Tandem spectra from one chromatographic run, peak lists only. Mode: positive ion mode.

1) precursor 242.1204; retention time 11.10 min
Ion m/z	Height
237.0100	6
224.2478	100
223.0886	8
207.2271	4
205.9792	19
196.0745	7
182.1808	45
169.1821	5
168.2113	6
157.1668	6
137.1498	7
128.1638	7
124.1595	7
121.8930	17

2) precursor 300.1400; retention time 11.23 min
Ion m/z	Height
300.1410	100
283.1263	47
282.2294	29
272.2669	3
268.1628	3
265.2091	5
264.2392	7
262.0776	3
259.1354	4
258.1460	3
254.3009	3
241.2606	2
239.1847	2
226.0972	4
223.1317	2
204.0738	2
197.2431	3
139.8680	2
128.1377	2
106.0900	2
97.9206	5

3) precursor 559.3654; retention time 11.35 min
Ion m/z	Height
550.1556	14
542.3950	16
541.4114	100
540.5261	15
523.3419	39
515.3730	6
505.4505	9
503.2022	26
501.2970	9
475.3029	12
461.3908	7
447.4157	7
429.3822	9
425.2786	7
417.3541	7
403.3782	9
389.2855	6
371.2712	6
333.3058	6
305.1880	10
293.2426	9
279.1822	10

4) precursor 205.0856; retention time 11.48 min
Ion m/z	Height
205.0863	100
105.0739	9

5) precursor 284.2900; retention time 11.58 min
Ion m/z	Height
267.1639	84
266.1758	100
249.1422	15
248.1934	17
241.9951	10
238.2409	8
237.2029	9
228.2015	9
227.0973	7
226.1580	27
224.9405	11
224.1674	29
223.2438	12
209.9167	9
208.0897	9
199.9936	29
196.9771	27
164.1099	11
156.9577	14
140.0467	7
125.1498	12
98.0521	14

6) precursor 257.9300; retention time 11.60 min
Ion m/z	Height
243.1779	12
241.1749	89
240.0926	100
239.1813	37
236.8844	9
228.9790	19
223.9580	6
223.2105	23
222.1333	24
215.2297	11
203.9912	13
201.0699	13
199.0163	12
198.0349	16
196.9418	11
181.0215	11
173.1033	12
158.0743	12
157.0600	5
139.0715	23
128.1150	13
104.1224	9

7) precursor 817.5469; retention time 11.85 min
Ion m/z	Height
688.1790	16
632.2551	90
631.4418	12
576.1921	100
575.2128	5
219.1264	10

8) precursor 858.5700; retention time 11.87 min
Ion m/z	Height
840.6964	13
802.4163	100
801.4079	17
800.3345	6
773.2806	7

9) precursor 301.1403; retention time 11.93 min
Ion m/z	Height
301.1370	100
284.2084	5
283.2187	11
273.3123	7
259.1734	10
255.2626	5
245.1349	11
241.0893	9
240.2688	82
231.2667	19
227.2777	5
219.1941	15
205.1482	22
203.1875	15
189.1191	27
177.1693	5
175.0643	18
161.1239	16
149.1843	9
147.1549	7
135.0639	15
121.0740	7

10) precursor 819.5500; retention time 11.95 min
Ion m/z	Height
690.3089	19
689.2703	8
634.2209	100
633.3013	72
632.3492	19
578.1755	85
577.2249	78
576.2300	24
220.1040	7
219.0422	9

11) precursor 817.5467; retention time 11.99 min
Ion m/z	Height
688.1947	17
632.2270	93
631.3373	10
576.1265	100
219.0640	11

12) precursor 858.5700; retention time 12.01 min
Ion m/z	Height
841.6612	51
840.8334	98
839.7841	34
802.2682	100
800.7482	53
799.1213	28
787.2212	22
783.5535	27
773.7924	38
773.0858	68
760.2267	34
756.4977	22
723.4915	44
722.6710	69
662.3728	45
643.3607	33
619.4349	39
599.5331	22
575.2512	35
538.2086	31
503.0239	33
348.2105	29

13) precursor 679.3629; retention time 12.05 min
Ion m/z	Height
663.7637	18
662.4778	100
661.5346	43
649.4487	35
643.7597	16
640.9344	13
633.6945	17
621.3606	65
619.3459	14
616.1017	12
613.5736	9
605.2786	13
594.4171	14
573.2807	14
471.4669	9
449.6610	11
428.3962	15
419.3085	9
353.1869	11
343.2493	11
279.2848	10
237.0775	10

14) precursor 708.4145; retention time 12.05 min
Ion m/z	Height
691.4336	19
690.4757	48
689.5546	23
681.6599	7
663.3718	5
650.3112	5
648.5574	11
647.6815	8
645.0677	4
632.3499	9
623.7465	5
622.7574	12
621.2655	100
572.3203	9
492.3231	5
438.2330	4
371.7390	5
323.2732	5
183.9583	25

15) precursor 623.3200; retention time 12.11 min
Ion m/z	Height
623.3176	100
566.2524	2
435.1596	11
434.1575	37
433.1544	23
378.0961	3
377.0918	4
321.0292	2
296.1144	2
295.1090	2
244.9976	4
148.1204	3
147.1169	4

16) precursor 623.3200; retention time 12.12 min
Ion m/z	Height
567.1328	100
566.1663	39
565.1519	5
511.0946	34
510.1469	25
509.0494	5
454.0530	7
435.0738	8
434.0714	37
433.0576	25
377.0097	5
337.0833	10
336.0632	12
335.0782	6
280.0469	6
279.0085	5
273.1289	7
272.1140	10
271.0863	8
242.1075	7
241.1190	5
215.0360	5

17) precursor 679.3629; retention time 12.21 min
Ion m/z	Height
662.3694	76
661.2811	100
638.5168	7
633.4182	10
623.4183	7
621.7571	9
619.3983	21
594.3289	9
575.6631	7
565.2631	15
558.4423	11
549.2113	7
544.1633	9
543.1497	15
536.3193	11
413.1492	8
385.3119	7
357.1028	14
343.0733	7
292.3131	8
205.1080	8
168.9775	8

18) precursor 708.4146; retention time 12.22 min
Ion m/z	Height
699.6964	26
691.4294	35
690.1630	88
687.5806	13
673.4425	26
663.4734	14
650.4232	37
649.6670	15
648.6345	43
646.4537	21
645.3903	24
635.5989	27
623.2351	100
622.3997	22
621.3337	47
588.4775	21
587.3709	14
573.0640	14
572.0347	24
480.0278	16
452.2548	14
267.1327	13

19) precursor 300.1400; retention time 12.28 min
Ion m/z	Height
300.1431	100
283.1766	64
282.2222	37
258.1612	6
257.3086	9
254.2214	7
244.1844	49
237.1690	6
226.9027	9
226.2395	6
218.2317	5
205.0866	3
179.1169	7
171.0948	10
170.1454	8
156.1830	7
147.0691	4
133.0628	5
124.0477	7
123.0975	5
112.0979	4
95.0998	6

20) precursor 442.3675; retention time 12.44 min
Ion m/z	Height
425.2286	17
424.1733	11
385.0468	6
383.9424	5
382.3091	10
369.0558	4
368.2042	5
358.1087	19
357.0154	100
313.1031	5

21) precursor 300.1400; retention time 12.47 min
Ion m/z	Height
283.1099	100
282.1704	67
281.0859	5
268.0983	11
265.1700	19
259.1809	15
255.1683	12
244.2368	28
240.9667	8
239.7350	13
230.2214	5
225.1930	10
217.7610	12
215.0152	10
211.7642	8
207.0254	4
198.9297	7
175.0522	18
164.0393	13

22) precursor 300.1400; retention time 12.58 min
Ion m/z	Height
284.3103	8
283.2777	100
282.2538	59
281.1789	19
266.1597	5
258.1274	6
257.2128	14
242.2006	11
241.1664	8
240.2458	25
170.2045	4
168.1536	8
158.1112	8
136.9097	11
114.1522	9

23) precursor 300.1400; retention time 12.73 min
Ion m/z	Height
283.2386	85
282.2761	100
266.0513	37
265.1587	40
264.2419	8
261.9132	9
257.1136	11
253.8438	10
242.1087	7
240.0820	17
224.7554	11
191.1266	13
182.1905	5
169.0794	5
147.1064	17
127.8537	18
114.0874	23
111.9954	6
102.0875	6
100.0211	5
99.0771	5
69.0760	5

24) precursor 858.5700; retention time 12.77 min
Ion m/z	Height
840.6219	64
827.5771	26
822.5814	22
800.4730	31
799.5176	34
798.4919	27
796.8048	18
790.2613	35
784.5913	19
779.4333	18
774.0783	32
773.2179	100
770.2512	20
761.2108	27
757.5278	19
738.5583	47
727.2498	17
724.4401	16
722.4158	25
714.4416	18
713.4730	19
697.0752	22

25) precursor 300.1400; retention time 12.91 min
Ion m/z	Height
284.0071	10
283.0645	100
282.2085	71
267.9535	16
266.0510	8
265.2448	5
264.2334	5
257.9941	20
255.9206	6
254.1254	13
242.1713	34
240.1227	16
227.0847	11
218.7569	8
212.1208	10
205.0946	6
187.9188	6
169.9830	5
139.8330	4
137.0477	6
122.9197	8
99.1023	5

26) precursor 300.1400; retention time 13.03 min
Ion m/z	Height
283.1755	100
282.2339	40
272.2143	8
265.1919	12
258.1667	19
239.8928	10
237.0117	7
226.2009	9
212.2603	6
179.1720	7
158.9683	13
155.1204	5
153.0362	11
142.9266	10
136.9831	11

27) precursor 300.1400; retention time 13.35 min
Ion m/z	Height
283.1064	100
282.0177	60
269.1827	7
258.7546	21
258.0950	4
247.1100	8
240.0576	52
237.0339	7
225.1392	5
215.0543	12
211.2125	29
204.0970	18
199.1001	15
196.9319	7
183.1819	4
173.1758	14
169.1192	5
168.1028	11
148.0863	6
124.9889	11

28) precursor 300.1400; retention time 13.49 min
Ion m/z	Height
283.1347	100
282.2226	60
268.3191	5
255.0711	4
245.1484	14
242.0808	10
239.9502	10
237.1263	26
236.0675	6
212.1608	7
210.0042	8
209.1559	7
198.0979	6
178.1138	5
170.0725	18
167.9989	5
163.8620	6
154.0929	14
137.0691	4
127.0289	4
100.1112	7

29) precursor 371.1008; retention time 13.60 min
Ion m/z	Height
355.0701	89
339.0394	5
299.0620	6
285.0098	100
281.0512	12
268.9789	5
266.9991	65
149.0450	4

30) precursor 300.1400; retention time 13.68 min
Ion m/z	Height
283.1499	100
282.1538	54
264.2718	7
257.9566	15
254.1959	5
243.0217	6
242.1377	21
240.0747	13
228.9819	4
225.1145	9
212.0948	7
209.0432	5
190.0926	9
179.1421	4
168.1664	7
158.1006	6
127.1708	4
112.9616	9
109.0762	5
106.0887	5
72.0798	12

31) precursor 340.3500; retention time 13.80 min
Ion m/z	Height
323.3221	100
322.3707	14
305.3254	51
303.2738	4

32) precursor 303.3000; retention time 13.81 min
Ion m/z	Height
261.2219	16
247.2433	40
233.2175	39
221.2179	28
219.2182	37
207.1942	29
205.1806	39
193.1399	16
191.1335	39
179.1359	12
177.1339	46
165.1385	11
163.1037	73
151.0911	14
149.0739	92
137.0797	17
135.0511	100
123.0579	21
121.0438	47
109.0601	26
107.0511	10
95.0816	28

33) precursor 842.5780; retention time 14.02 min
Ion m/z	Height
832.7925	48
826.1192	39
824.6432	23
804.0264	100
783.7610	46
748.3192	35
728.3184	58
726.6620	51
717.4387	27
711.5931	33
703.7023	42
695.4568	47
687.7781	25
659.6282	24
655.3798	36
614.6110	31
569.2730	89
539.5575	88
516.1915	34
477.0275	80
380.9253	26
368.7902	35

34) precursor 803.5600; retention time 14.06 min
Ion m/z	Height
786.4014	29
785.6793	15
730.3445	9
729.5236	5
221.0936	19
220.0981	72
219.0871	100
204.0658	4
203.0569	6

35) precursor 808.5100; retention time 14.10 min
Ion m/z	Height
808.5152	100
590.3481	9
589.3451	32
588.3420	13
372.1802	5
371.1772	32
370.1742	43
242.1601	6
241.1567	11
220.1781	7
219.1747	12
152.0069	20

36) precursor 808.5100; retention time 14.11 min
Ion m/z	Height
590.2336	22
589.2803	100
588.3671	48
372.1076	6
371.1049	39
370.1379	55
242.0842	5
241.0902	9

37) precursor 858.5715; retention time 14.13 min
Ion m/z	Height
844.6085	4
841.4175	11
840.3795	19
839.4748	5
823.5191	11
822.4123	29
800.3702	7
794.7576	6
774.2903	7
772.5345	7
771.3325	5
770.7247	6
728.3976	4
673.5237	9
640.1236	100
604.2798	17
565.5261	6
549.2410	5
515.4543	4
422.0936	27
386.1528	6
219.2501	8

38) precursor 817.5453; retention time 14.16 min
Ion m/z	Height
744.3317	97
743.4915	12
688.2487	47
632.2374	23
576.1588	26
526.1331	23
219.0830	100
203.0329	7

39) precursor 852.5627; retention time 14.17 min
Ion m/z	Height
852.5551	100
835.4974	41
834.5585	83
809.1004	12
806.5935	19
795.3465	17
794.1481	27
793.2607	22
792.4006	36
783.3776	12
768.2239	34
767.0901	18
766.2498	18
765.4498	22
747.6238	12
722.4476	18
692.6185	11
664.5574	14
660.5988	11
634.5019	44
321.2985	11
311.2084	19

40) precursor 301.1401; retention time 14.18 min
Ion m/z	Height
301.1442	100
284.2749	9
283.1626	15
273.1938	1
259.2024	5
247.1496	3
245.1497	7
241.2178	3
225.2662	4
212.9583	3
212.1492	1
209.2085	1
203.1797	1
197.1360	3
189.1314	1
187.0329	2
171.0357	2
169.1282	2
158.9753	3
155.1853	2
137.1223	3
121.0285	1

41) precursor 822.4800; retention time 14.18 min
Ion m/z	Height
766.4404	100
639.4971	4
604.3351	23
548.2737	30
386.1761	6
330.1060	15
184.0731	6

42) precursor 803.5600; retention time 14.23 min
Ion m/z	Height
786.3043	37
785.3243	6
730.3585	10
221.0800	17
220.0998	70
219.1106	100
204.0869	5
203.0435	8

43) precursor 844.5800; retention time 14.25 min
Ion m/z	Height
827.5876	24
826.5623	32
815.4279	14
808.9067	15
791.8231	16
789.5143	18
788.4284	100
787.1360	20
785.4569	20
784.6039	29
759.6220	46
732.2866	12
724.4525	9
714.5654	9
708.7003	20
691.3102	13
626.2355	13
584.7900	21
520.3937	9
504.5626	10
500.1776	10
184.0744	10

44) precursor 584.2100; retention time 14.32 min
Ion m/z	Height
313.0955	6
311.0978	5
239.0760	54
238.0801	32
237.0795	100

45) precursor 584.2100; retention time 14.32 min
Ion m/z	Height
535.0806	100
373.0948	6
239.1349	13
238.0936	10
237.0471	19

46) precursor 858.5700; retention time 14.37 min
Ion m/z	Height
841.3958	71
840.5001	100
812.2661	27
802.4498	46
800.3710	46
798.4784	74
797.4210	23
795.2341	42
774.0598	28
773.1295	97
771.8638	24
770.9064	26
742.2153	53
739.1213	27
723.0364	26
722.1369	52
715.4232	21
673.4734	58
534.3791	21
518.4180	23
501.1153	22
397.1669	22

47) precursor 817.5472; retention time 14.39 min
Ion m/z	Height
800.5597	5
799.7242	6
744.2141	47
732.3151	4
688.2880	23
632.2425	22
631.5367	7
576.1630	18
219.0823	100
203.1284	5
179.0590	5

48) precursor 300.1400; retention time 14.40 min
Ion m/z	Height
283.1653	100
282.1758	47
272.2378	8
265.2229	31
263.8407	10
255.2418	11
245.2074	13
241.2027	8
236.1806	15
226.1389	24
225.1292	20
210.1308	19
200.8098	12
199.2384	5
194.1812	6
171.9068	8
168.0121	8
153.0787	6
139.0732	6
122.0012	7
114.0233	11
109.9579	6

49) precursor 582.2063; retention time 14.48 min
Ion m/z	Height
565.3023	8
564.3212	7
533.0168	100
371.1185	7
237.0299	34

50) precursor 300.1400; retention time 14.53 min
Ion m/z	Height
283.1618	100
282.2118	58
265.1060	11
259.1231	14
258.1195	7
255.1427	8
254.1602	7
244.1121	6
240.0697	27
228.1354	12
218.2342	14
212.1813	9
210.1548	10
200.0653	7
170.0439	9
168.0144	18
140.0938	10
138.9469	15
128.1240	4
112.1091	8
106.0802	6

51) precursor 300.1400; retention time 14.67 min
Ion m/z	Height
283.2390	100
282.1864	77
253.1709	8
245.0535	6
242.0676	5
241.2082	12
240.2624	17
224.9768	5
215.1106	7
209.0920	10
206.9492	6
206.0289	30
200.2057	5
165.2025	6
137.1641	6
94.0112	5

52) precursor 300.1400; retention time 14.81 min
Ion m/z	Height
283.1728	85
282.2631	100
265.1206	22
257.9574	26
255.1324	13
254.2216	15
253.2884	24
246.1961	10
245.0968	8
244.2223	8
243.1423	13
239.9646	36
236.2412	14
229.0389	17
225.1994	25
223.1099	7
214.9186	8
201.0503	7
168.2010	61
165.1513	11
107.0931	13
106.0238	32

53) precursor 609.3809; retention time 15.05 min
Ion m/z	Height
592.3827	46
591.3893	100
590.4377	37
577.1112	11
573.2147	14
568.5445	15
563.4760	10
553.2451	60
551.3420	23
549.3944	31
548.2898	22
535.1202	15
527.3967	9
523.8676	15
479.1864	9
477.0284	24
475.1702	59
472.9873	11
419.1475	53
407.2052	14
363.0783	30
195.1473	11

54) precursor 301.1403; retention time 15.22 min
Ion m/z	Height
301.1436	100
283.2670	17
269.1962	7
259.2074	3
245.1863	8
240.2061	76
203.2105	4
191.1425	4
173.1443	4
125.0249	3

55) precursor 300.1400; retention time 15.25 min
Ion m/z	Height
283.1940	88
282.2112	100
272.9506	13
270.7307	21
258.0950	11
257.2071	15
255.2841	25
254.1655	15
245.0342	13
241.1872	18
227.1875	12
214.0600	14
207.2173	19
197.0009	13
181.1650	11
179.0816	21
172.1145	10
168.0442	23
147.0886	18
138.9866	14
135.0456	14
127.9473	14

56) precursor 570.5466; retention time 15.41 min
Ion m/z	Height
553.2892	16
496.4604	15
371.2065	4
328.2771	14
272.2252	100
271.2071	6
254.2333	23
225.1081	47
163.0385	4
149.0550	5
137.0006	5
134.9564	11
122.9760	5

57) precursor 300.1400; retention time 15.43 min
Ion m/z	Height
283.1575	100
282.2385	54
267.2893	5
254.2531	6
244.0478	9
243.1707	8
241.1560	14
240.2043	7
237.2212	5
231.2010	6
222.0293	10
215.0287	6
200.0662	6
170.9847	6
168.1217	9
164.8560	4
158.9749	5
146.0855	5
126.9952	6

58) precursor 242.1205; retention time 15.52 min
Ion m/z	Height
226.7557	7
225.0997	60
224.1184	100
222.0757	7
213.0644	7
207.1924	17
206.1692	11
205.0056	5
200.1422	17
196.1933	17
189.0338	5
185.0933	14
183.9889	15
183.0945	16
182.0815	78
168.1847	17
154.9085	5
146.9464	7
142.1635	8
126.0569	6
99.0099	6
83.0535	5

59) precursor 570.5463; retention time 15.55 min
Ion m/z	Height
553.3353	5
514.3345	6
496.5103	14
328.2672	15
272.2352	100
271.3298	10
254.2370	21
225.1166	44
207.2216	4
158.0859	4
149.0784	5
137.0658	4
135.0835	11
123.0309	7

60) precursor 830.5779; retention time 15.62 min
Ion m/z	Height
812.5599	42
792.6799	7
787.1392	8
784.4426	18
772.3158	9
771.4474	6
770.3900	11
756.1660	9
745.3481	23
743.5024	24
742.6639	9
730.5247	8
714.4047	8
690.3369	13
685.3928	69
684.4144	45
674.4659	21
673.1083	24
645.3507	100
644.6646	7
367.0082	10
184.0141	31

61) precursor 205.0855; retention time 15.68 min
Ion m/z	Height
205.0863	100
140.0235	6

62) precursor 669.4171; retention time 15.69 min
Ion m/z	Height
624.4279	14
562.3843	13
555.3021	100
533.1145	14
518.1389	17
499.2388	93
437.2173	12
375.9660	12
357.1503	16
328.8357	18
323.8705	15
315.9061	15
245.2233	14
209.0938	14
184.0684	12
183.8926	12
151.1193	13
114.1384	13

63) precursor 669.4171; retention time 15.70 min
Ion m/z	Height
669.4166	100
660.7805	4
652.2357	5
651.2295	23
639.5388	5
633.3598	7
611.2996	59
609.5756	4
595.5120	3
593.1785	3
584.0428	6
583.2150	3
581.3835	3
574.7637	4
539.4480	5
537.3052	5
527.1780	3
343.2650	5
339.2745	3
328.9006	3
309.0919	4
283.0923	4

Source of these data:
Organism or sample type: Homo sapiens
MS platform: LTQ Velos ETD
Preparation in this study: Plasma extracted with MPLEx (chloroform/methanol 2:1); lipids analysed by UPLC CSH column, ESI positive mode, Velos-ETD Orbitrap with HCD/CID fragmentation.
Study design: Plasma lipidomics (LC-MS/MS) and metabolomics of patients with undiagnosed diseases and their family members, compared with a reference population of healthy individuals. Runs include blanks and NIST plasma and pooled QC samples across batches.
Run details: material: blood plasma; clinical group: undiagnosed disease network participant (proband or relative); method: LC-MS/MS lipidomics, positive mode
Project: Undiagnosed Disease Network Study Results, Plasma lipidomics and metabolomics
